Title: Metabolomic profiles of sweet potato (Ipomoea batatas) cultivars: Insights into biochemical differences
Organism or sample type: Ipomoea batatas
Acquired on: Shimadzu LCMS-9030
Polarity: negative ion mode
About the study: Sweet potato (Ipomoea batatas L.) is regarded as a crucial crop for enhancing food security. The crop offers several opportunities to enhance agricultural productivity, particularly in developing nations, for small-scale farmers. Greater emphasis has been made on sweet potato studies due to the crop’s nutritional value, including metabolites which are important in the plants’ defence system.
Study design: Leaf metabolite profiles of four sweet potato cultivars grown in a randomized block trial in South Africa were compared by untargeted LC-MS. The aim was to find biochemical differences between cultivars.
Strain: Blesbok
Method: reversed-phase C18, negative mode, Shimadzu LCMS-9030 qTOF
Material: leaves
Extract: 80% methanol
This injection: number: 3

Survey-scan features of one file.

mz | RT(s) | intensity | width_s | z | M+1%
548.2283 | 243 | 1.8e3 | 6 | - | -
239.1290 | 243 | 1.8e3 | 5 | - | -
609.2207 | 243 | 1.8e3 | 5 | - | -
520.2392 | 243 | 1.8e3 | 5 | - | -
547.1783 | 243 | 1.4e3 | 3 | - | -
550.1700 | 243 | 1.2e3 | 2 | - | -
996.2352 | 243 | 9.0e2 | 2 | - | -
475.2561 | 243 | 2.6e3 | 4 | - | -
623.2369 | 243 | 2.5e3 | 4 | 1 | 37
819.3138 | 243 | 2.2e3 | 4 | - | -
755.2250 | 243 | 1.0e3 | 6 | - | -
707.2000 | 244 | 3.1e3 | 3 | 1 | 41
495.1519 | 244 | 2.8e3 | 5 | - | -
803.2257 | 244 | 2.5e3 | 5 | - | -
821.3257 | 244 | 1.4e3 | 3 | - | -
339.0520 | 244 | 1.1e3 | 5 | - | -
561.1263 | 244 | 2.6e3 | 4 | 1 | 36
519.1436 | 244 | 2.5e3 | 6 | - | -
441.1780 | 244 | 2.1e3 | 8 | 1 | 38
653.2254 | 244 | 1.4e3 | 2 | - | -
539.2280 | 244 | 1.3e3 | 4 | - | -
445.1891 | 244 | 1.3e3 | 3 | - | -
409.2079 | 244 | 1.0e3 | 4 | - | -
855.1815 | 244 | 9.6e2 | 3 | - | -
485.1684 | 244 | 9.6e2 | 5 | - | -
451.1634 | 244 | 2.4e3 | 5 | - | -
547.1987 | 244 | 2.3e3 | 2 | - | -
829.2979 | 244 | 2.1e3 | 3 | - | -
457.2458 | 244 | 2.0e3 | 4 | - | -
450.2136 | 244 | 1.6e3 | 4 | - | -
537.2102 | 244 | 1.4e3 | 5 | - | -
385.1525 | 244 | 1.4e3 | 5 | - | -
609.1304 | 244 | 1.2e3 | 3 | - | -
820.3172 | 244 | 1.1e3 | 3 | - | -
515.2299 | 244 | 1.5e3 | 5 | - | -
397.1512 | 244 | 1.4e3 | 8 | - | -
496.1556 | 244 | 9.1e2 | 4 | - | -
229.1447 | 244 | 2.7e3 | 4 | - | -
652.2172 | 244 | 2.1e3 | 4 | 1 | 62
633.2200 | 244 | 1.9e3 | 9 | 1 | 40
459.1307 | 244 | 1.3e3 | 4 | - | -
599.1785 | 244 | 1.1e3 | 4 | - | -
566.2157 | 244 | 1.0e3 | 3 | - | -
608.2269 | 244 | 1.0e3 | 2 | - | -
593.1887 | 244 | 9.3e2 | 3 | - | -
946.2570 | 244 | 9.2e2 | 4 | - | -
457.1146 | 244 | 9.0e2 | 4 | - | -
413.1129 | 245 | 2.9e3 | 3 | - | -
741.2444 | 245 | 1.8e3 | 4 | 1 | 56
589.2469 | 245 | 1.8e3 | 5 | - | -
804.2281 | 245 | 1.2e3 | 6 | - | -
565.2297 | 245 | 1.2e3 | 5 | - | -
770.3378 | 245 | 1.1e3 | 3 | - | -
659.2614 | 245 | 8.9e2 | 2 | - | -
429.1759 | 245 | 3.5e3 | 8 | - | -
507.1876 | 245 | 1.4e3 | 5 | - | -
469.2187 | 245 | 9.7e2 | 5 | - | -
417.2137 | 245 | 2.4e3 | 5 | 1 | 26
437.1451 | 245 | 1.8e3 | 4 | - | -
581.2131 | 245 | 1.8e3 | 3 | - | -
867.3071 | 245 | 1.1e3 | 2 | - | -
457.2091 | 245 | 1.1e3 | 14 | - | -
815.3128 | 245 | 9.8e2 | 2 | - | -
707.2973 | 245 | 9.2e2 | 2 | - | -
289.0738 | 245 | 2.9e3 | 6 | - | -
769.3337 | 245 | 2.6e3 | 3 | - | -
779.3184 | 245 | 2.4e3 | 3 | 1 | 56
501.2352 | 245 | 2.1e3 | 7 | - | -
599.2086 | 245 | 1.8e3 | 4 | - | -
697.2153 | 245 | 1.4e3 | 5 | - | -
593.2677 | 245 | 1.3e3 | 5 | - | -
913.3685 | 245 | 1.1e3 | 3 | - | -
555.2095 | 245 | 1.1e3 | 5 | - | -
389.1822 | 246 | 1.4e3 | 4 | - | -
813.2322 | 246 | 1.4e3 | 3 | - | -
637.2486 | 246 | 1.4e3 | 4 | - | -
737.1754 | 246 | 1.3e3 | 5 | - | -
817.2984 | 246 | 1.2e3 | 1 | - | -
695.2013 | 246 | 1.1e3 | 4 | - | -
763.2417 | 246 | 1.0e3 | 2 | - | -
591.2498 | 246 | 3.1e3 | 3 | 1 | 37
557.1720 | 246 | 1.9e3 | 4 | - | -
545.2623 | 246 | 1.7e3 | 4 | - | -
945.2517 | 246 | 1.6e3 | 4 | - | -
867.3170 | 246 | 1.5e3 | 5 | 1 | 50
571.1731 | 246 | 1.0e3 | 5 | - | -
565.1939 | 246 | 9.1e2 | 4 | - | -
839.3434 | 246 | 1.5e3 | 5 | - | -
849.2318 | 246 | 1.4e3 | 3 | - | -
289.2337 | 246 | 1.2e3 | 5 | - | -
829.3068 | 246 | 1.1e3 | 2 | - | -
763.2791 | 246 | 1.1e3 | 3 | - | -
534.1700 | 246 | 1.0e3 | 3 | - | -
903.3349 | 246 | 1.0e3 | 3 | - | -
391.2706 | 246 | 9.7e2 | 3 | - | -
808.2502 | 246 | 2.9e3 | 5 | 1 | 51
567.1188 | 246 | 2.5e3 | 6 | 1 | 30
847.3090 | 246 | 1.7e3 | 4 | 1 | 48
520.1922 | 246 | 1.3e3 | 4 | - | -
845.2913 | 246 | 1.1e3 | 4 | - | -
